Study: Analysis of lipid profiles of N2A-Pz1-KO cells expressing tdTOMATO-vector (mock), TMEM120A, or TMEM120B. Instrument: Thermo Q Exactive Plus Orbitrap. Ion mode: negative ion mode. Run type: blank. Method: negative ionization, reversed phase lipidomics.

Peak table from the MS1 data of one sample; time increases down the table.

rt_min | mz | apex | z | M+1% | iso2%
16.43 | 408.1905 | 2.1e4 | - | - | -
16.44 | 238.9880 | 2.9e4 | - | - | -
16.44 | 286.2022 | 2.7e4 | - | - | -
16.44 | 627.9480 | 2.1e4 | - | - | -
16.44 | 450.9335 | 1.9e4 | - | - | -
16.44 | 548.9127 | 1.7e4 | - | - | -
16.45 | 239.1288 | 7.3e4 | - | - | -
16.45 | 398.9817 | 1.8e4 | - | - | -
16.45 | 788.9774 | 1.8e4 | - | - | -
16.46 | 429.0528 | 6.7e4 | - | - | -
16.46 | 201.0768 | 2.9e4 | - | - | -
16.46 | 469.2027 | 2.0e4 | - | - | -
16.46 | 340.3300 | 1.8e4 | - | - | -
16.47 | 225.1860 | 2.4e4 | - | - | -
16.47 | 345.0439 | 2.2e4 | - | - | -
16.47 | 448.2736 | 2.8e4 | - | - | -
16.47 | 245.1029 | 1.9e4 | - | - | -
16.47 | 313.0610 | 1.8e4 | - | - | -
16.47 | 450.0449 | 1.7e4 | - | - | -
16.48 | 523.3309 | 2.4e4 | - | - | -
16.48 | 464.0148 | 1.7e4 | - | - | -
16.49 | 539.5040 | 2.0e4 | - | - | -
16.49 | 259.1185 | 1.7e4 | - | - | -
16.50 | 343.1760 | 1.9e4 | - | - | -
16.50 | 233.0431 | 1.8e4 | - | - | -
16.51 | 405.3008 | 4.7e4 | - | - | -
16.51 | 759.7985 | 2.9e4 | - | - | -
16.51 | 760.8019 | 2.4e4 | - | - | -
16.51 | 346.8830 | 2.4e4 | - | - | -
16.51 | 613.0480 | 2.1e4 | - | - | -
16.51 | 605.6236 | 2.0e4 | - | - | -
16.51 | 394.1748 | 2.0e4 | - | - | -
16.52 | 625.9175 | 2.5e4 | - | - | -
16.53 | 482.2972 | 2.0e4 | - | - | -
16.53 | 400.2548 | 1.8e4 | - | - | -
16.53 | 430.0573 | 2.1e4 | - | - | -
16.53 | 394.9756 | 1.9e4 | - | - | -
16.53 | 493.8659 | 1.9e4 | - | - | -
16.54 | 213.0152 | 2.2e4 | - | - | -
16.54 | 255.1029 | 1.8e4 | - | - | -
